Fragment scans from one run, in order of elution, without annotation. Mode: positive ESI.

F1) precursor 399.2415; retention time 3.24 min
m/z 86.099 I 60
m/z 116.068 I 44
m/z 118.089 I 58
m/z 171.068 I 39
m/z 213.088 I 35
m/z 226.122 I 64
m/z 227.127 I 34
m/z 229.155 I 100
m/z 339.199 I 36
m/z 355.174 I 34

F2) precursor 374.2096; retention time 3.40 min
m/z 86.097 I 49
m/z 116.073 I 41
m/z 168.123 I 28
m/z 181.139 I 22
m/z 186.127 I 22
m/z 195.110 I 21
m/z 213.118 I 100
m/z 229.153 I 54
m/z 244.166 I 23
m/z 326.202 I 98

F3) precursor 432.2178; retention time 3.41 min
m/z 120.081 I 100
m/z 169.098 I 8
m/z 185.163 I 7
m/z 223.109 I 31
m/z 226.114 I 7
m/z 227.105 I 12
m/z 229.152 I 6
m/z 244.125 I 8
m/z 247.146 I 7
m/z 326.173 I 8

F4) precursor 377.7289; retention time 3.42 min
m/z 116.070 I 16
m/z 169.130 I 18
m/z 175.085 I 16
m/z 197.129 I 100
m/z 229.155 I 60
m/z 263.137 I 34
m/z 290.138 I 16
m/z 296.197 I 78
m/z 297.201 I 18
m/z 360.193 I 39

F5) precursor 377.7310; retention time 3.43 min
m/z 116.070 I 42
m/z 197.099 I 26
m/z 197.126 I 56
m/z 225.158 I 24
m/z 229.154 I 100
m/z 265.168 I 30
m/z 282.194 I 40
m/z 290.140 I 42
m/z 296.193 I 52
m/z 376.220 I 29

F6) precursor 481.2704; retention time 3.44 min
m/z 116.070 I 25
m/z 183.148 I 18
m/z 215.139 I 18
m/z 227.099 I 16
m/z 229.155 I 15
m/z 235.145 I 29
m/z 244.128 I 100
m/z 245.131 I 24
m/z 263.142 I 17
m/z 399.196 I 20

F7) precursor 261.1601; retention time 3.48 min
m/z 103.025 I 26
m/z 107.041 I 19
m/z 188.144 I 54
m/z 198.035 I 16
m/z 206.105 I 27
m/z 224.054 I 13
m/z 225.129 I 11
m/z 233.164 I 21
m/z 234.163 I 22
m/z 261.163 I 100

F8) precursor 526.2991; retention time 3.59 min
m/z 116.072 I 22
m/z 157.079 I 11
m/z 171.090 I 38
m/z 215.140 I 56
m/z 227.151 I 20
m/z 229.154 I 41
m/z 312.174 I 29
m/z 395.229 I 30
m/z 524.293 I 15
m/z 526.300 I 100

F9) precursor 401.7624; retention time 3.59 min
m/z 116.070 I 13
m/z 229.155 I 100
m/z 230.154 I 17
m/z 233.145 I 12
m/z 234.122 I 12
m/z 249.098 I 10
m/z 251.146 I 33
m/z 364.228 I 15
m/z 365.233 I 14
m/z 376.195 I 14

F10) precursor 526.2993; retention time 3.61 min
m/z 171.093 I 28
m/z 215.140 I 51
m/z 216.143 I 13
m/z 227.156 I 28
m/z 229.154 I 29
m/z 284.174 I 14
m/z 312.174 I 38
m/z 395.224 I 28
m/z 413.218 I 17
m/z 526.303 I 100

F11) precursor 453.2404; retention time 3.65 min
m/z 116.067 I 28
m/z 118.083 I 35
m/z 178.136 I 42
m/z 215.141 I 51
m/z 225.064 I 39
m/z 229.155 I 100
m/z 237.160 I 31
m/z 251.147 I 44
m/z 324.188 I 28
m/z 326.208 I 32

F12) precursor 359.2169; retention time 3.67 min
m/z 116.072 I 75
m/z 150.113 I 21
m/z 166.061 I 60
m/z 229.155 I 100
m/z 230.159 I 22
m/z 244.127 I 24
m/z 251.140 I 22
m/z 252.134 I 30
m/z 277.172 I 30
m/z 279.144 I 74

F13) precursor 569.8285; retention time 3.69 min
m/z 171.151 I 18
m/z 199.143 I 23
m/z 213.155 I 16
m/z 227.101 I 20
m/z 229.155 I 36
m/z 245.113 I 100
m/z 312.221 I 18
m/z 342.182 I 28
m/z 358.199 I 40
m/z 455.262 I 20

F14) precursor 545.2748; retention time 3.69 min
m/z 116.071 I 93
m/z 183.150 I 20
m/z 195.120 I 19
m/z 211.112 I 22
m/z 229.104 I 20
m/z 229.154 I 100
m/z 245.098 I 20
m/z 326.204 I 25
m/z 376.184 I 24
m/z 423.198 I 19

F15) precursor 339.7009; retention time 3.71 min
m/z 86.100 I 9
m/z 116.072 I 100
m/z 185.114 I 16
m/z 186.108 I 9
m/z 195.091 I 12
m/z 212.118 I 66
m/z 213.121 I 9
m/z 325.207 I 31
m/z 326.191 I 10
m/z 336.166 I 9

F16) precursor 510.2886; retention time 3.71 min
m/z 116.072 I 55
m/z 199.146 I 33
m/z 229.152 I 32
m/z 245.125 I 51
m/z 282.147 I 92
m/z 283.144 I 49
m/z 326.203 I 43
m/z 367.235 I 31
m/z 395.233 I 100
m/z 396.238 I 25

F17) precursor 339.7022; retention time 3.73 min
m/z 110.073 I 6
m/z 116.071 I 84
m/z 185.108 I 30
m/z 186.105 I 6
m/z 195.095 I 14
m/z 212.119 I 100
m/z 213.117 I 8
m/z 223.092 I 9
m/z 325.203 I 31
m/z 326.198 I 6

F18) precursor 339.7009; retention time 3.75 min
m/z 116.071 I 100
m/z 117.078 I 18
m/z 175.048 I 7
m/z 185.106 I 20
m/z 186.110 I 7
m/z 195.097 I 7
m/z 212.119 I 99
m/z 223.084 I 7
m/z 280.180 I 10
m/z 325.203 I 19

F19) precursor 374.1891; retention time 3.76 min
m/z 116.073 I 40
m/z 174.127 I 76
m/z 213.167 I 13
m/z 215.082 I 11
m/z 217.134 I 17
m/z 229.148 I 19
m/z 231.150 I 37
m/z 259.146 I 25
m/z 263.135 I 100
m/z 277.164 I 15

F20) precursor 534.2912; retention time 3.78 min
m/z 116.072 I 28
m/z 213.123 I 15
m/z 215.137 I 11
m/z 229.153 I 61
m/z 241.151 I 9
m/z 244.137 I 14
m/z 245.114 I 100
m/z 246.114 I 12
m/z 383.190 I 9
m/z 531.296 I 15

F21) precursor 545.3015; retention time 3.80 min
m/z 116.070 I 18
m/z 173.128 I 30
m/z 183.149 I 21
m/z 201.122 I 53
m/z 229.153 I 100
m/z 245.131 I 17
m/z 300.189 I 29
m/z 326.189 I 15
m/z 383.229 I 33
m/z 463.260 I 19

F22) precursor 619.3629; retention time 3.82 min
m/z 116.073 I 24
m/z 227.106 I 35
m/z 229.153 I 100
m/z 231.169 I 32
m/z 245.115 I 45
m/z 342.179 I 47
m/z 344.186 I 60
m/z 455.263 I 30
m/z 457.259 I 30
m/z 583.321 I 43

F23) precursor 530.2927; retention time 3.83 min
m/z 86.095 I 13
m/z 155.081 I 37
m/z 173.083 I 12
m/z 186.124 I 20
m/z 229.154 I 100
m/z 244.095 I 11
m/z 244.130 I 12
m/z 253.128 I 15
m/z 394.232 I 13
m/z 530.300 I 63

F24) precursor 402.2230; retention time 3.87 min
m/z 116.070 I 17
m/z 131.070 I 13
m/z 197.131 I 21
m/z 198.130 I 17
m/z 243.133 I 100
m/z 245.124 I 12
m/z 251.123 I 22
m/z 257.150 I 16
m/z 267.143 I 16
m/z 402.221 I 87

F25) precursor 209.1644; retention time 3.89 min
m/z 150.130 I 10
m/z 153.106 I 18
m/z 191.069 I 12
m/z 191.130 I 7
m/z 191.162 I 14
m/z 191.923 I 4
m/z 193.131 I 10
m/z 209.168 I 100

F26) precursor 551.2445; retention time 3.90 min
m/z 98.059 I 30
m/z 116.067 I 31
m/z 183.153 I 31
m/z 212.106 I 30
m/z 229.160 I 100
m/z 230.099 I 53
m/z 245.104 I 27
m/z 326.202 I 51
m/z 439.168 I 27
m/z 551.244 I 86

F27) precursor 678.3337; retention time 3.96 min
m/z 183.149 I 56
m/z 211.143 I 58
m/z 229.156 I 41
m/z 240.050 I 29
m/z 258.059 I 90
m/z 325.145 I 100
m/z 326.145 I 31
m/z 326.206 I 30
m/z 353.136 I 61
m/z 678.331 I 71

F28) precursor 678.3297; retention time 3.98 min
m/z 183.151 I 60
m/z 211.145 I 34
m/z 229.156 I 21
m/z 258.063 I 63
m/z 325.138 I 100
m/z 326.141 I 30
m/z 326.210 I 43
m/z 327.213 I 24
m/z 353.139 I 47
m/z 678.333 I 74

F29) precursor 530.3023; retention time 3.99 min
m/z 227.116 I 26
m/z 229.155 I 100
m/z 230.157 I 24
m/z 255.112 I 35
m/z 256.116 I 13
m/z 269.145 I 12
m/z 274.158 I 14
m/z 326.206 I 32
m/z 509.290 I 12
m/z 530.306 I 38

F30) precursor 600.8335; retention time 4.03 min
m/z 109.040 I 24
m/z 136.051 I 25
m/z 195.110 I 24
m/z 229.154 I 100
m/z 230.095 I 31
m/z 244.125 I 30
m/z 263.134 I 44
m/z 342.229 I 25
m/z 344.182 I 28
m/z 348.205 I 26

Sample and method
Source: Staphylococcus hominis
Mass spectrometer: maXis
Run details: setting: healthy human skin isolate; extract: methanol; medium: Tryptic Soy Broth; material: bacterial culture supernatant extract
Study: Staphylococcus healthy skin isolates
